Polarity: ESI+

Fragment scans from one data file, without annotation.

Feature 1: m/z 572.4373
533.3704: 100%
89.0604: 100%
489.3437: 69%
133.0869: 54%
445.3170: 42%
57.0707: 29%
401.2905: 22%
71.0862: 21%
85.1019: 17%
84.9605: 16%
177.1136: 13%
87.0446: 6%

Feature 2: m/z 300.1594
89.0603: 100%
84.0451: 59%
57.0710: 53%
102.1286: 40%
133.0872: 35%
112.0899: 18%

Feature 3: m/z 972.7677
80.9486: 100%
216.9246: 52%
96.9226: 32%
82.9456: 20%
232.8985: 14%
218.9218: 12%
122.9253: 7%
98.9199: 7%
150.0149: 5%

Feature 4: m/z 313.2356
89.0603: 100%
133.0868: 52%
57.0707: 27%
71.0863: 20%
85.1020: 17%
84.9605: 15%
177.1133: 12%
87.0447: 5%

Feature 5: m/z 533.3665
533.3701: 100%
89.0603: 98%
489.3436: 89%
445.3168: 75%
133.0867: 50%
401.2905: 45%
57.0707: 27%
71.0862: 19%
85.1020: 17%
84.9604: 15%
177.1134: 11%
357.2643: 9%
87.0448: 4%

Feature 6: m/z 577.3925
577.3964: 100%
533.3704: 96%
89.0604: 96%
489.3437: 67%
133.0869: 52%
445.3170: 40%
57.0707: 28%
401.2905: 25%
71.0862: 20%
85.1019: 16%
84.9605: 15%
177.1136: 12%
87.0446: 6%

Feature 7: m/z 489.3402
89.0603: 100%
489.3437: 97%
445.3171: 84%
133.0868: 51%
401.2906: 51%
57.0707: 28%
71.0863: 20%
85.1019: 17%
84.9604: 16%
177.1134: 12%
357.2649: 9%

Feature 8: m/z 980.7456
80.9486: 100%
216.9246: 52%
96.9226: 32%
82.9456: 20%
232.8985: 14%
218.9218: 12%
122.9253: 7%
98.9199: 7%
150.0149: 5%
219.0841: 5%

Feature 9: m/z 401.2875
89.0604: 100%
401.2904: 54%
133.0869: 51%
57.0707: 29%
71.0863: 20%
85.1020: 17%
84.9604: 17%
177.1137: 11%
357.2647: 8%

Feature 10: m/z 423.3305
401.2904: 100%
71.0863: 37%
85.1020: 33%
84.9604: 31%
357.2647: 15%

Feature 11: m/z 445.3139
89.0604: 100%
445.3173: 86%
401.2904: 54%
133.0869: 51%
57.0707: 29%
71.0863: 20%
85.1020: 17%
84.9604: 17%
177.1137: 11%
357.2647: 8%

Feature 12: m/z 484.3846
89.0604: 100%
445.3173: 86%
401.2904: 54%
133.0869: 51%
71.0863: 20%
85.1020: 17%
84.9604: 17%
357.2647: 8%
